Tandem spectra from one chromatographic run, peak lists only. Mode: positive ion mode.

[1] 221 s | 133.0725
pico 57.057 intens. 7.4
pico 61.072 intens. 10.0
pico 75.100 intens. 5.3
pico 87.085 intens. 8.5
pico 92.048 intens. 21.0
pico 104.052 intens. 9.2
pico 105.044 intens. 9.6
pico 118.053 intens. 9.8
pico 131.057 intens. 14.7
pico 133.076 intens. 100.0

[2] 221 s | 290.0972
pico 130.998 intens. 6.5
pico 131.056 intens. 6.7
pico 132.956 intens. 7.2
pico 133.078 intens. 9.6
pico 145.075 intens. 7.0
pico 245.084 intens. 100.0
pico 246.085 intens. 25.7
pico 247.097 intens. 18.6
pico 273.078 intens. 52.9
pico 274.081 intens. 16.4

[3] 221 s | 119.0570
pico 91.054 intens. 6.2
pico 92.035 intens. 7.3
pico 92.043 intens. 4.6
pico 119.060 intens. 100.0

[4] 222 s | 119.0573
pico 92.049 intens. 9.2
pico 96.131 intens. 4.4
pico 119.060 intens. 100.0

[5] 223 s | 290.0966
pico 133.078 intens. 12.6
pico 145.079 intens. 14.5
pico 157.074 intens. 11.2
pico 245.083 intens. 77.5
pico 246.089 intens. 25.9
pico 247.100 intens. 100.0
pico 248.102 intens. 22.3
pico 271.174 intens. 13.4
pico 273.077 intens. 43.9
pico 274.079 intens. 24.2

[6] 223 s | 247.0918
pico 98.974 intens. 30.4
pico 109.063 intens. 38.8
pico 119.061 intens. 100.0
pico 123.081 intens. 25.7
pico 129.045 intens. 65.4
pico 133.100 intens. 26.2
pico 156.060 intens. 25.2
pico 173.054 intens. 26.2
pico 191.105 intens. 27.6
pico 220.090 intens. 38.8

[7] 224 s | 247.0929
pico 92.048 intens. 7.9
pico 102.034 intens. 14.9
pico 119.061 intens. 43.7
pico 120.045 intens. 7.7
pico 129.045 intens. 100.0
pico 130.041 intens. 19.1
pico 147.058 intens. 9.4
pico 220.088 intens. 40.9
pico 221.092 intens. 7.3
pico 245.083 intens. 12.8

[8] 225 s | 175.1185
pico 50.971 intens. 3.6
pico 98.974 intens. 5.0
pico 103.042 intens. 4.2
pico 119.061 intens. 5.4
pico 131.060 intens. 35.4
pico 132.069 intens. 100.0
pico 133.072 intens. 17.9
pico 145.076 intens. 11.8
pico 160.098 intens. 3.7
pico 163.071 intens. 3.7

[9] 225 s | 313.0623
pico 131.053 intens. 5.0
pico 149.061 intens. 10.8
pico 161.066 intens. 4.9
pico 180.011 intens. 4.7
pico 181.966 intens. 6.1
pico 193.053 intens. 4.7
pico 227.941 intens. 6.2
pico 269.081 intens. 100.0
pico 270.082 intens. 14.4
pico 291.068 intens. 5.7

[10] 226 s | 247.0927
pico 102.031 intens. 21.1
pico 119.060 intens. 83.3
pico 129.045 intens. 100.0
pico 130.042 intens. 32.2
pico 131.061 intens. 10.2
pico 132.064 intens. 9.9
pico 144.058 intens. 17.0
pico 147.056 intens. 22.9
pico 147.091 intens. 13.9
pico 220.089 intens. 42.6

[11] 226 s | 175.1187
pico 92.051 intens. 3.3
pico 98.974 intens. 8.4
pico 119.058 intens. 6.7
pico 131.060 intens. 38.5
pico 132.069 intens. 100.0
pico 133.072 intens. 8.8
pico 145.077 intens. 17.6
pico 145.102 intens. 3.9
pico 146.086 intens. 3.6
pico 158.079 intens. 3.1

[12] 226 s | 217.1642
pico 98.974 intens. 8.6
pico 114.950 intens. 6.9
pico 131.952 intens. 5.0
pico 132.958 intens. 10.7
pico 142.956 intens. 10.6
pico 145.076 intens. 100.0
pico 146.080 intens. 14.0
pico 152.029 intens. 4.8
pico 159.092 intens. 6.9
pico 160.103 intens. 6.2

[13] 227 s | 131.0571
pico 49.976 intens. 18.6
pico 73.880 intens. 23.5
pico 80.028 intens. 27.9
pico 91.050 intens. 19.0
pico 92.048 intens. 35.6
pico 93.061 intens. 22.3
pico 104.049 intens. 77.3
pico 106.053 intens. 26.3
pico 118.052 intens. 27.5
pico 131.061 intens. 100.0

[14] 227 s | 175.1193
pico 98.976 intens. 4.3
pico 104.048 intens. 8.2
pico 105.049 intens. 3.4
pico 119.060 intens. 6.9
pico 131.061 intens. 30.7
pico 132.068 intens. 100.0
pico 133.071 intens. 11.9
pico 145.075 intens. 23.1
pico 146.081 intens. 4.4
pico 159.089 intens. 5.0

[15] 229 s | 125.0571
pico 59.977 intens. 5.6
pico 75.886 intens. 5.0
pico 91.037 intens. 9.3
pico 104.049 intens. 29.6
pico 116.045 intens. 5.1
pico 117.043 intens. 5.3
pico 117.909 intens. 5.6
pico 118.053 intens. 100.0
pico 119.055 intens. 8.1
pico 125.054 intens. 6.5

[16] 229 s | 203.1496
pico 119.060 intens. 6.3
pico 131.061 intens. 17.9
pico 132.069 intens. 100.0
pico 133.073 intens. 13.9
pico 144.068 intens. 6.1
pico 145.076 intens. 29.3
pico 146.083 intens. 6.9
pico 158.096 intens. 5.8
pico 169.078 intens. 5.4
pico 185.109 intens. 11.9

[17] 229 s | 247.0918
pico 104.048 intens. 12.4
pico 119.060 intens. 3.3
pico 129.045 intens. 9.7
pico 130.049 intens. 3.6
pico 131.061 intens. 100.0
pico 132.063 intens. 9.6
pico 167.060 intens. 3.5
pico 181.032 intens. 6.2
pico 194.074 intens. 10.2
pico 220.085 intens. 6.5

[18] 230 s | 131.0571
pico 87.911 intens. 39.8
pico 92.047 intens. 100.0
pico 105.050 intens. 39.0
pico 114.976 intens. 35.0

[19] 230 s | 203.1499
pico 119.060 intens. 9.7
pico 131.061 intens. 21.1
pico 132.068 intens. 100.0
pico 133.074 intens. 11.6
pico 134.074 intens. 3.7
pico 145.077 intens. 28.0
pico 146.084 intens. 8.6
pico 169.077 intens. 5.3
pico 170.081 intens. 5.0
pico 185.108 intens. 8.8

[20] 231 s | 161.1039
pico 104.989 intens. 11.0
pico 110.044 intens. 11.9
pico 118.053 intens. 11.4
pico 119.028 intens. 13.4
pico 131.061 intens. 24.6
pico 132.068 intens. 100.0
pico 133.075 intens. 18.1
pico 145.076 intens. 39.5
pico 146.090 intens. 20.1
pico 152.998 intens. 11.0

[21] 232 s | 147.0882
pico 104.049 intens. 5.0
pico 119.059 intens. 9.2
pico 131.061 intens. 53.7
pico 132.068 intens. 100.0
pico 133.070 intens. 9.0
pico 145.081 intens. 3.3

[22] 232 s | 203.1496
pico 118.056 intens. 13.5
pico 131.063 intens. 27.6
pico 132.068 intens. 100.0
pico 133.072 intens. 19.6
pico 141.027 intens. 16.8
pico 145.078 intens. 70.6
pico 159.032 intens. 16.6
pico 170.041 intens. 15.2
pico 175.989 intens. 13.9
pico 185.109 intens. 13.9

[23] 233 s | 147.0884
pico 104.049 intens. 5.7
pico 119.060 intens. 11.6
pico 131.061 intens. 55.3
pico 132.069 intens. 100.0
pico 133.072 intens. 6.0
pico 147.092 intens. 35.8

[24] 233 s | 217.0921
pico 98.976 intens. 13.8
pico 129.046 intens. 13.5
pico 132.960 intens. 37.9
pico 142.954 intens. 27.6
pico 143.063 intens. 13.8
pico 145.077 intens. 32.5
pico 146.083 intens. 11.9
pico 150.968 intens. 12.6
pico 157.076 intens. 23.2
pico 171.091 intens. 100.0

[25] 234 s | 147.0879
pico 104.045 intens. 5.5
pico 119.061 intens. 11.7
pico 131.061 intens. 31.7
pico 132.068 intens. 100.0
pico 133.072 intens. 6.3

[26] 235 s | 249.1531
pico 104.050 intens. 9.6
pico 131.061 intens. 100.0
pico 132.065 intens. 25.5
pico 133.079 intens. 7.4
pico 177.916 intens. 4.2
pico 185.927 intens. 6.2
pico 229.167 intens. 11.1
pico 230.175 intens. 3.9
pico 234.095 intens. 5.1
pico 247.097 intens. 18.7

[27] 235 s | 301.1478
pico 123.080 intens. 24.1
pico 165.093 intens. 57.2
pico 183.093 intens. 15.5
pico 197.108 intens. 12.5
pico 223.125 intens. 16.9
pico 225.104 intens. 100.0
pico 226.110 intens. 27.7
pico 241.135 intens. 22.5
pico 283.147 intens. 80.1
pico 284.149 intens. 15.8

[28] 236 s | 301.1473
pico 123.080 intens. 50.2
pico 165.091 intens. 80.3
pico 183.093 intens. 26.3
pico 197.106 intens. 32.3
pico 223.126 intens. 23.8
pico 225.104 intens. 95.1
pico 226.110 intens. 27.6
pico 241.134 intens. 37.7
pico 283.145 intens. 100.0
pico 284.148 intens. 13.0

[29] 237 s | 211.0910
pico 91.056 intens. 40.2
pico 112.951 intens. 33.1
pico 132.960 intens. 55.8
pico 142.958 intens. 37.0
pico 169.013 intens. 34.4
pico 171.969 intens. 35.1
pico 184.086 intens. 74.0
pico 193.084 intens. 44.1
pico 194.071 intens. 100.0
pico 195.085 intens. 50.0

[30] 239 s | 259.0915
pico 98.974 intens. 100.0
pico 139.013 intens. 21.1
pico 145.076 intens. 30.7
pico 158.999 intens. 23.2
pico 169.080 intens. 21.1
pico 170.084 intens. 22.4
pico 171.097 intens. 21.4
pico 172.097 intens. 35.7
pico 198.036 intens. 21.1
pico 215.120 intens. 36.2

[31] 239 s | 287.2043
pico 131.061 intens. 36.6
pico 132.065 intens. 49.1
pico 145.077 intens. 100.0
pico 146.084 intens. 79.0
pico 159.097 intens. 46.5
pico 171.092 intens. 38.4
pico 185.108 intens. 40.2
pico 229.175 intens. 38.0
pico 243.189 intens. 36.6
pico 271.185 intens. 79.5

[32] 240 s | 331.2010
pico 105.867 intens. 74.5
pico 132.072 intens. 66.7
pico 133.075 intens. 100.0
pico 141.001 intens. 66.7
pico 146.079 intens. 97.8
pico 162.100 intens. 70.0
pico 212.072 intens. 75.6
pico 238.890 intens. 64.5
pico 271.144 intens. 66.7
pico 313.154 intens. 64.5

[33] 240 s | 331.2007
pico 119.064 intens. 75.0
pico 145.075 intens. 97.2
pico 147.057 intens. 76.4
pico 149.073 intens. 80.5
pico 151.000 intens. 73.6
pico 156.078 intens. 76.4
pico 198.120 intens. 77.8
pico 240.090 intens. 77.8
pico 242.084 intens. 75.0
pico 329.196 intens. 100.0

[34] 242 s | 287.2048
pico 119.060 intens. 25.1
pico 143.070 intens. 23.0
pico 145.074 intens. 30.0
pico 146.084 intens. 100.0
pico 159.091 intens. 22.0
pico 217.170 intens. 26.1
pico 229.170 intens. 58.4
pico 243.190 intens. 22.0
pico 257.168 intens. 70.3
pico 258.196 intens. 24.0

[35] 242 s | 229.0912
pico 145.078 intens. 8.8
pico 168.067 intens. 9.0
pico 169.078 intens. 100.0
pico 170.087 intens. 14.7
pico 171.087 intens. 7.5
pico 182.087 intens. 12.0
pico 183.092 intens. 37.8
pico 184.100 intens. 78.2
pico 185.107 intens. 10.1
pico 211.089 intens. 19.6

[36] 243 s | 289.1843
pico 119.058 intens. 16.8
pico 129.045 intens. 11.2
pico 146.083 intens. 17.6
pico 209.938 intens. 9.7
pico 229.173 intens. 9.9
pico 247.099 intens. 100.0
pico 248.103 intens. 21.3
pico 257.167 intens. 34.8
pico 287.184 intens. 11.0
pico 287.210 intens. 15.6

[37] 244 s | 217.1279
pico 98.977 intens. 21.7
pico 114.945 intens. 18.1
pico 132.958 intens. 100.0
pico 142.956 intens. 33.2
pico 145.075 intens. 16.5
pico 150.965 intens. 19.8
pico 157.078 intens. 15.7
pico 158.087 intens. 19.3
pico 159.089 intens. 19.8
pico 199.126 intens. 33.2

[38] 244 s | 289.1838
pico 119.061 intens. 8.9
pico 131.064 intens. 9.2
pico 132.065 intens. 9.1
pico 145.077 intens. 9.2
pico 159.092 intens. 9.9
pico 197.109 intens. 10.4
pico 227.118 intens. 10.6
pico 245.082 intens. 12.8
pico 247.099 intens. 100.0
pico 269.125 intens. 10.6

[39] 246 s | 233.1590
pico 119.060 intens. 10.1
pico 131.060 intens. 36.8
pico 132.069 intens. 64.4
pico 133.071 intens. 18.1
pico 145.076 intens. 30.8
pico 158.086 intens. 9.1
pico 171.094 intens. 9.4
pico 172.101 intens. 23.4
pico 215.156 intens. 100.0
pico 216.159 intens. 20.2

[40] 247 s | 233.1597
pico 131.060 intens. 44.5
pico 132.069 intens. 100.0
pico 132.957 intens. 10.8
pico 145.077 intens. 19.2
pico 146.078 intens. 7.8
pico 158.083 intens. 16.4
pico 171.093 intens. 11.1
pico 172.102 intens. 10.0
pico 215.156 intens. 71.5
pico 216.163 intens. 7.7

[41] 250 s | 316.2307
pico 146.082 intens. 19.5
pico 171.090 intens. 11.3
pico 175.121 intens. 10.3
pico 183.087 intens. 10.4
pico 184.958 intens. 11.3
pico 208.959 intens. 19.0
pico 226.972 intens. 10.6
pico 256.976 intens. 10.3
pico 271.218 intens. 33.7
pico 299.213 intens. 100.0

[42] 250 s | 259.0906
pico 98.974 intens. 37.2
pico 132.956 intens. 50.8
pico 146.915 intens. 18.6
pico 171.074 intens. 19.3
pico 206.130 intens. 19.6
pico 210.067 intens. 18.6
pico 216.125 intens. 27.6
pico 239.118 intens. 77.4
pico 240.123 intens. 27.9
pico 257.130 intens. 100.0

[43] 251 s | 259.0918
pico 98.976 intens. 100.0
pico 130.053 intens. 16.0
pico 132.962 intens. 20.2
pico 132.971 intens. 14.4
pico 169.953 intens. 14.4
pico 195.098 intens. 22.4
pico 199.134 intens. 22.1
pico 239.122 intens. 21.9
pico 257.131 intens. 42.8
pico 257.171 intens. 32.7

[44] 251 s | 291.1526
pico 119.062 intens. 11.7
pico 131.060 intens. 46.9
pico 173.070 intens. 7.5
pico 178.921 intens. 7.5
pico 203.111 intens. 12.4
pico 209.083 intens. 7.2
pico 219.079 intens. 6.8
pico 245.083 intens. 8.5
pico 247.099 intens. 100.0
pico 248.102 intens. 28.4

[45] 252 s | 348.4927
pico 95.944 intens. 12.9
pico 98.971 intens. 10.9
pico 133.100 intens. 13.3
pico 145.080 intens. 11.5
pico 197.097 intens. 12.5
pico 232.085 intens. 19.7
pico 259.101 intens. 100.0
pico 260.100 intens. 22.7
pico 329.185 intens. 11.1
pico 341.937 intens. 11.9

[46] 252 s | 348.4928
pico 120.048 intens. 11.7
pico 141.116 intens. 11.7
pico 150.973 intens. 13.3
pico 156.055 intens. 17.2
pico 181.087 intens. 12.5
pico 232.082 intens. 16.6
pico 248.064 intens. 12.3
pico 258.095 intens. 15.6
pico 259.098 intens. 100.0
pico 260.102 intens. 33.7

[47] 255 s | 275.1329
pico 159.090 intens. 5.3
pico 171.092 intens. 18.4
pico 172.100 intens. 21.5
pico 186.116 intens. 26.5
pico 187.119 intens. 6.1
pico 196.100 intens. 6.7
pico 211.124 intens. 13.3
pico 213.139 intens. 15.3
pico 229.135 intens. 100.0
pico 230.138 intens. 12.1

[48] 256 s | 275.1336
pico 171.093 intens. 25.0
pico 172.100 intens. 21.1
pico 183.091 intens. 5.2
pico 186.117 intens. 36.5
pico 187.120 intens. 4.6
pico 196.101 intens. 7.1
pico 211.124 intens. 19.4
pico 213.140 intens. 18.8
pico 229.135 intens. 100.0
pico 230.138 intens. 14.6

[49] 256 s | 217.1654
pico 119.059 intens. 14.1
pico 131.060 intens. 16.6
pico 131.946 intens. 7.2
pico 132.068 intens. 100.0
pico 132.958 intens. 27.4
pico 133.072 intens. 13.7
pico 142.955 intens. 16.4
pico 145.077 intens. 36.3
pico 146.079 intens. 12.8
pico 159.095 intens. 9.2

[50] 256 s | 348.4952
pico 131.064 intens. 24.7
pico 145.072 intens. 15.9
pico 156.996 intens. 15.7
pico 195.073 intens. 15.9
pico 245.061 intens. 16.9
pico 258.091 intens. 26.8
pico 258.156 intens. 15.1
pico 259.099 intens. 100.0
pico 260.100 intens. 32.6
pico 260.163 intens. 15.9

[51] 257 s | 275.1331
pico 171.092 intens. 28.3
pico 172.100 intens. 23.3
pico 183.092 intens. 10.9
pico 186.116 intens. 39.9
pico 187.120 intens. 6.3
pico 196.102 intens. 4.6
pico 211.124 intens. 17.9
pico 213.140 intens. 22.5
pico 229.135 intens. 100.0
pico 230.139 intens. 17.8

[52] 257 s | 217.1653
pico 98.977 intens. 11.0
pico 114.948 intens. 4.9
pico 131.059 intens. 18.3
pico 132.068 intens. 100.0
pico 132.958 intens. 15.7
pico 133.072 intens. 7.3
pico 142.955 intens. 18.2
pico 145.077 intens. 38.9
pico 150.971 intens. 7.5
pico 191.970 intens. 5.1

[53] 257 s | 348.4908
pico 101.055 intens. 15.5
pico 117.058 intens. 15.5
pico 131.062 intens. 23.0
pico 145.041 intens. 15.0
pico 147.094 intens. 19.4
pico 181.053 intens. 14.5
pico 259.100 intens. 100.0
pico 260.102 intens. 29.5
pico 276.095 intens. 15.8
pico 291.166 intens. 20.9

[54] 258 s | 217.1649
pico 98.975 intens. 16.6
pico 131.059 intens. 23.2
pico 132.069 intens. 100.0
pico 132.958 intens. 45.8
pico 133.074 intens. 20.3
pico 142.955 intens. 20.0
pico 145.077 intens. 43.1
pico 146.083 intens. 14.8
pico 150.973 intens. 25.7
pico 173.108 intens. 12.5

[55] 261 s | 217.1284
pico 98.974 intens. 44.3
pico 132.068 intens. 35.4
pico 132.959 intens. 100.0
pico 142.956 intens. 34.1
pico 149.962 intens. 29.9
pico 150.971 intens. 28.4
pico 159.092 intens. 36.7
pico 169.074 intens. 28.6
pico 184.104 intens. 23.4
pico 199.124 intens. 33.2

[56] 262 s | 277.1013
pico 119.061 intens. 58.9
pico 131.059 intens. 47.4
pico 143.062 intens. 47.1
pico 159.056 intens. 42.3
pico 171.092 intens. 29.2
pico 173.961 intens. 26.7
pico 186.114 intens. 34.9
pico 229.133 intens. 34.1
pico 259.099 intens. 100.0
pico 260.102 intens. 22.5

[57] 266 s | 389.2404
pico 119.061 intens. 68.3
pico 135.030 intens. 69.5
pico 162.067 intens. 68.3
pico 173.060 intens. 69.5
pico 231.104 intens. 81.7
pico 243.079 intens. 81.7
pico 281.202 intens. 69.5
pico 285.117 intens. 68.3
pico 371.193 intens. 70.7
pico 387.236 intens. 100.0

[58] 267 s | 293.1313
pico 121.030 intens. 15.3
pico 149.023 intens. 23.0
pico 156.981 intens. 12.9
pico 167.918 intens. 11.9
pico 173.961 intens. 11.3
pico 185.927 intens. 16.7
pico 220.094 intens. 16.5
pico 237.094 intens. 13.5
pico 247.100 intens. 100.0
pico 248.101 intens. 21.6

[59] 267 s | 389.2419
pico 90.029 intens. 60.9
pico 115.967 intens. 65.2
pico 149.028 intens. 100.0
pico 186.080 intens. 69.5
pico 250.145 intens. 64.1
pico 252.961 intens. 59.8
pico 269.933 intens. 60.9
pico 269.972 intens. 59.8
pico 276.140 intens. 60.9
pico 281.192 intens. 65.2

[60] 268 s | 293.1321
pico 132.958 intens. 11.9
pico 142.951 intens. 12.8
pico 173.963 intens. 14.4
pico 213.142 intens. 14.0
pico 233.090 intens. 22.0
pico 237.071 intens. 12.3
pico 247.101 intens. 100.0
pico 248.103 intens. 29.2
pico 255.095 intens. 11.9
pico 260.064 intens. 12.8

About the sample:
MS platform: impact
Material: sea spray aerosol
Extract: aerosol headspace collection
Method: injection 5 uL
Study: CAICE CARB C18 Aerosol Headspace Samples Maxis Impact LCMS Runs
